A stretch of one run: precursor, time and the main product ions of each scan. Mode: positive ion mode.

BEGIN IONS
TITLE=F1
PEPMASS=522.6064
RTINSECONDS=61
179.0540 176
182.9692 176
184.8882 450
226.9482 414
252.8736 198
254.9432 172
268.3020 176
270.3150 999
271.3159 271
319.1313 179
364.0461 209
455.2777 227
465.5138 187
478.1458 176
480.5049 296
519.8276 278
520.5789 201
520.7876 183
END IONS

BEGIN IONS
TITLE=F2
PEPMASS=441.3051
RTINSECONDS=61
157.0827 509
158.9615 999
171.0625 509
187.0565 415
220.1979 424
275.1089 471
279.1410 377
287.1482 500
287.3101 490
371.1577 632
386.1812 481
406.2010 415
426.0282 377
438.2382 650
438.3162 396
439.2299 641
439.3366 707
439.5037 471
END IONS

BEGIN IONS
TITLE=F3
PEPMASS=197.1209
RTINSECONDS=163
102.0140 96
105.0700 156
106.0740 96
107.0860 94
109.0566 110
119.9512 103
126.0415 103
131.0862 171
133.1031 303
135.1157 244
136.1194 110
138.9677 105
156.9698 114
157.1230 105
161.0961 362
178.9214 94
179.1081 999
195.0970 154
END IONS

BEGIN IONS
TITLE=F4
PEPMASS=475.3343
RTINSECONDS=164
140.9708 775
185.1104 686
190.1181 999
206.0048 805
225.0716 701
225.1134 731
226.1897 805
227.0676 775
271.1331 641
272.1368 641
275.9956 835
281.1511 641
302.1628 775
321.8116 641
327.9710 626
397.1676 671
450.1888 626
472.2295 656
END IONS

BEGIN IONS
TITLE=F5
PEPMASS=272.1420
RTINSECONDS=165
93.0860 681
97.9918 634
131.9741 728
136.0450 623
154.0866 623
183.0984 634
187.0732 658
195.0987 999
197.1192 846
207.2148 728
208.1032 928
213.0424 975
213.9847 658
229.0933 646
230.0372 940
230.0764 646
235.8572 670
270.1866 623
END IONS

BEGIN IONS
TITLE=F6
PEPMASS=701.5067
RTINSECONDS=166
134.0974 699
150.0884 716
214.9961 799
226.0279 899
255.0835 799
325.1582 866
335.1461 733
374.2488 849
395.1113 849
396.4377 999
415.1191 716
445.1731 799
459.4925 916
509.1409 766
573.2578 849
582.0257 899
615.1389 799
663.2292 733
END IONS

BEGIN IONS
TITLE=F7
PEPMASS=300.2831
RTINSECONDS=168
88.9151 206
140.1427 617
162.9723 206
190.1262 235
193.1071 206
210.0896 235
219.1012 328
220.1007 999
229.0782 202
235.1668 224
237.7375 195
240.9853 325
254.1339 202
263.7325 491
281.1018 292
286.1378 216
294.1212 220
298.1418 299
END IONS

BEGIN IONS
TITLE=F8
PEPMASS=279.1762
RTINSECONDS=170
105.0710 194
116.9661 57
158.0822 88
161.0993 59
164.0751 70
165.0616 59
170.9196 66
177.0869 59
190.1221 282
193.0517 61
203.1011 58
205.1285 58
206.9626 99
233.1289 999
234.1356 89
242.1460 63
255.0611 59
277.2270 79
END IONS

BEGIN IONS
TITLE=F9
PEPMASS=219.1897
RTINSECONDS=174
99.0406 353
103.0544 406
105.0695 638
116.9057 323
119.0936 353
122.0988 481
138.0625 308
143.1028 331
144.0043 338
148.0882 338
149.0440 436
162.9688 331
165.0870 331
187.0511 308
191.0133 361
196.0022 353
211.0654 376
217.1070 999
END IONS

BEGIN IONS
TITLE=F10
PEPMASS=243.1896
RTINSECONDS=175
101.0052 317
103.0618 297
105.0705 999
134.9774 255
137.0006 276
143.0862 260
150.0516 255
157.1002 265
162.9734 879
181.0170 260
185.0948 406
186.0753 286
192.1499 286
199.0905 276
213.0131 260
231.9516 270
241.1330 390
241.1790 780
END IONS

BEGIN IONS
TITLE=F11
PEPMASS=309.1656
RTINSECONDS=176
105.0739 253
109.1013 488
121.0653 249
134.0959 999
144.0847 262
151.0823 249
205.1021 442
230.0793 419
233.1066 433
239.9891 271
249.1425 290
250.1204 253
261.1523 239
271.0770 244
281.1647 672
293.1929 295
307.1566 414
307.1930 580
END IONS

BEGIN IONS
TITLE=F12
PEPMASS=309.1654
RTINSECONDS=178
99.0585 273
120.0776 237
131.0861 237
134.0961 999
151.0824 215
152.0832 211
154.9426 237
167.0442 264
171.1878 206
191.0659 206
205.1017 264
221.1503 220
222.1344 242
231.1346 206
232.9775 349
259.1973 260
281.1624 363
291.1999 211
END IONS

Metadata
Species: Cyanobacteria
Instrument: maXis
Preparation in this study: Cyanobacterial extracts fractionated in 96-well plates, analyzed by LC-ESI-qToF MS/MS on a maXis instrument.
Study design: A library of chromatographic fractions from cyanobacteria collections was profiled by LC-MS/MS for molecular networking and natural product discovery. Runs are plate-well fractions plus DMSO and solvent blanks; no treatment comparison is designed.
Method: LC-ESI-qToF MS/MS, maXis
Dataset: Cyanobacteria
